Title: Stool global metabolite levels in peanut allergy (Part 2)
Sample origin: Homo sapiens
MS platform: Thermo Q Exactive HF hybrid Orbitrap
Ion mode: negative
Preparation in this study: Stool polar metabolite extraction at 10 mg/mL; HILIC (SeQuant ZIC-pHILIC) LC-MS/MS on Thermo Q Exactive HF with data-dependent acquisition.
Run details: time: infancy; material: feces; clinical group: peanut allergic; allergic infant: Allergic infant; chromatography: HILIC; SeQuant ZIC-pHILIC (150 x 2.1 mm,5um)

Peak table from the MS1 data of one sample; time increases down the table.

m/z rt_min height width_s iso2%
317.0622 8.45 7.2e4 9 -
406.1123 8.45 6.2e4 16 -
160.0690 8.45 6.0e4 11 -
313.0850 8.45 5.7e4 12 -
489.2203 8.45 5.7e4 25 -
352.0706 8.45 5.3e4 32 -
155.0110 8.48 2.0e5 16 -
376.1361 8.48 1.6e5 14 -
396.1510 8.48 1.0e5 19 -
294.0654 8.48 9.9e4 19 -
382.0994 8.48 9.8e4 14 -
179.0130 8.48 8.8e4 16 -
307.0793 8.48 6.4e4 13 -
285.0618 8.48 5.4e4 23 -
103.9980 8.48 5.2e4 15 -
359.1458 8.50 5.4e4 23 -
414.1253 8.50 4.7e4 25 -
179.0996 8.50 4.5e4 11 -
154.0617 8.53 8.7e4 19 -
217.0285 8.53 5.4e4 16 -
193.0348 8.55 3.6e5 16 -
171.0658 8.55 2.8e5 14 -
245.0777 8.55 2.7e5 15 -
146.0453 8.55 2.7e5 14 -
151.0597 8.55 1.5e5 14 -
223.0819 8.55 1.1e5 17 -
384.1146 8.55 1.1e5 14 -
402.1614 8.55 1.0e5 17 -
371.0978 8.55 9.9e4 21 -
378.1519 8.55 8.8e4 15 -
121.0287 8.55 8.6e4 18 -
88.0395 8.55 7.6e4 25 -
121.0500 8.55 6.9e4 17 -
416.1402 8.55 5.6e4 14 -
190.0714 8.55 4.4e4 42 -
283.0782 8.58 3.0e5 64 -
100.0394 8.58 2.9e5 17 -
230.0667 8.58 2.1e5 17 -
173.0077 8.58 1.4e5 17 -
142.0503 8.58 1.1e5 28 -
145.0501 8.58 8.6e4 11 -
295.1033 8.58 7.4e4 20 -
214.0215 8.58 6.9e4 18 -
372.1155 8.58 6.6e4 14 -
150.9914 8.61 1.2e5 20 -
203.0919 8.61 7.7e4 17 -
303.0595 8.61 6.0e4 14 -
117.0186 8.61 5.7e4 19 -
149.0114 8.61 4.5e4 25 -
147.0293 8.63 3.5e5 12 -
302.1069 8.63 2.5e5 15 -
335.1458 8.63 2.3e5 13 -
150.0481 8.63 1.5e5 17 -
195.0327 8.63 1.4e5 14 -
370.1350 8.63 1.3e5 15 -
152.0227 8.63 1.1e5 15 -
270.1094 8.63 9.3e4 17 -
234.0979 8.63 7.6e4 20 -
377.1422 8.63 7.0e4 9 -
411.1729 8.63 6.7e4 11 -
340.1014 8.63 6.6e4 12 -
260.0887 8.63 6.2e4 18 -
185.0925 8.63 5.7e4 25 -
409.1576 8.63 5.7e4 12 -
235.0083 8.63 5.4e4 18 -
300.1929 8.63 5.2e4 15 -
261.0989 8.63 5.1e4 20 -
272.0502 8.63 4.6e4 11 -
156.0656 8.63 4.6e4 8 -
374.1314 8.63 4.3e4 12 -
180.0522 8.66 2.5e5 17 -
251.0633 8.66 2.3e5 12 -
447.1519 8.66 2.1e5 15 -
129.0185 8.66 2.1e5 20 -
242.0781 8.66 2.0e5 28 -
372.1509 8.66 1.4e5 17 -
273.1092 8.66 1.3e5 23 -
158.0453 8.66 8.3e4 18 -
93.0442 8.66 7.9e4 12 -
333.1302 8.66 6.9e4 19 -
338.1205 8.66 6.4e4 8 -
301.0789 8.66 6.1e4 14 -
313.1043 8.66 5.6e4 44 -
366.1149 8.66 5.2e4 9 -
185.0930 8.66 5.1e4 23 -
172.0243 8.66 4.6e4 9 -
269.0602 8.66 4.5e4 17 -
187.0971 8.68 1.2e5 19 -
316.1512 8.68 8.6e4 18 -
171.0518 8.68 8.2e4 19 -
149.0124 8.68 5.9e4 12 -
188.0201 8.68 5.3e4 17 -
145.0139 8.68 4.4e4 11 -
187.0975 8.71 1.2e5 11 -
242.0667 8.71 8.4e4 15 -
125.0349 8.71 7.3e4 9 -
116.0708 8.71 7.1e4 19 -
222.0378 8.71 4.6e4 18 -
223.0608 8.71 4.6e4 9 -
265.0941 8.73 1.6e5 20 -
96.9690 8.73 6.1e4 22 -
103.0391 8.73 5.2e4 12 -
172.0246 8.73 5.1e4 16 -
117.0185 8.73 4.4e4 15 -
322.1142 8.76 1.5e5 20 -
125.0349 8.76 7.8e4 8 -
256.1664 8.76 6.3e4 16 -
202.1191 8.76 5.6e4 15 -
173.0564 8.78 2.1e5 19 -
292.1039 8.78 1.3e5 15 -
197.0215 8.78 1.2e5 14 -
87.0076 8.78 1.0e5 33 -
111.0192 8.78 9.8e4 25 -
81.0447 8.78 5.6e4 11 -
96.9764 8.78 4.5e4 19 -
232.0824 8.81 3.1e5 15 -
116.9277 8.81 1.7e5 7 -
132.0659 8.81 1.3e5 13 -
157.0501 8.81 1.1e5 20 -
244.0827 8.81 6.0e4 20 -
131.0343 8.81 5.8e4 11 -
363.1197 8.84 1.5e5 14 -
98.0362 8.84 1.5e5 12 -
274.0932 8.84 1.3e5 14 -
267.0721 8.84 1.1e5 15 -
179.5558 8.84 6.9e4 17 -
215.0226 8.84 5.9e4 13 -
360.1202 8.84 4.8e4 18 -
129.0549 8.84 4.4e4 15 -
150.0554 8.86 1.1e5 24 -
115.0756 8.86 6.6e4 25 -
174.0769 8.86 5.3e4 15 -
153.0916 8.86 4.7e4 12 -
127.0393 8.89 1.3e5 13 -
163.0975 8.89 8.1e4 6 -
237.0612 8.89 7.3e4 21 -
115.0393 8.91 1.7e5 18 -
205.0713 8.91 1.3e5 18 -
145.0501 8.91 1.1e5 24 -
204.0298 8.91 8.1e4 22 -
103.0392 8.91 6.1e4 22 -
95.9792 8.91 5.5e4 13 -
268.0827 8.91 4.9e4 21 -
133.0500 8.91 4.4e4 21 -
113.0235 8.94 3.1e5 30 -
144.9748 8.94 2.8e5 116 -
71.0127 8.94 2.6e5 70 -
321.0825 8.94 2.0e5 32 -
237.0403 8.94 1.9e5 16 -
398.1303 8.94 1.6e5 19 -
384.1512 8.94 1.6e5 17 -
253.0928 8.94 1.5e5 22 -
341.1089 8.94 7.6e4 18 -
102.0552 8.94 6.8e4 14 -
439.0729 8.94 6.7e4 21 -
187.1084 8.94 6.2e4 12 -
176.9979 8.97 5.5e4 15 -
327.1295 8.97 5.0e4 14 -
226.0566 8.99 5.8e4 17 -
163.0988 9.01 1.0e5 13 -
128.0707 9.01 6.4e4 13 -
108.0495 9.01 5.0e4 14 -
214.0717 9.03 6.1e4 16 -
243.0620 9.06 2.0e5 17 -
121.0287 9.06 1.6e5 22 -
163.0226 9.06 1.0e5 17 -
252.0807 9.06 8.7e4 23 -
260.0886 9.06 8.7e4 17 -
386.1667 9.06 7.4e4 22 -
308.0995 9.06 7.2e4 18 -
95.9790 9.06 6.5e4 35 -
94.9627 9.06 4.9e4 27 -
128.0710 9.06 4.9e4 18 -
102.0552 9.06 4.8e4 9 -
175.0185 9.06 4.6e4 17 -
351.1104 9.06 4.4e4 24 -
276.1086 9.08 1.5e5 23 -
294.0845 9.08 5.1e4 24 -
179.0347 9.08 4.4e4 15 -
233.0663 9.10 1.9e5 52 -
143.1071 9.10 1.3e5 46 -
131.0341 9.10 1.2e5 13 -
342.1195 9.10 1.1e5 22 -
306.1194 9.10 8.0e4 52 -
142.0504 9.10 7.5e4 11 -
293.5711 9.10 6.5e4 12 -
410.1472 9.10 6.2e4 6 -
186.0766 9.10 6.0e4 9 -
103.9980 9.10 5.7e4 40 -
412.1456 9.10 5.7e4 14 -
111.0442 9.10 5.4e4 19 -
98.0237 9.10 5.4e4 26 -
429.1048 9.10 5.0e4 13 -
266.0756 9.10 4.9e4 17 -
359.1282 9.10 4.8e4 13 -
173.0450 9.13 3.4e5 15 -
400.1457 9.13 2.5e5 29 -
587.1459 9.13 2.0e5 16 -
101.0598 9.13 1.7e5 65 -
337.1139 9.13 1.5e5 15 -
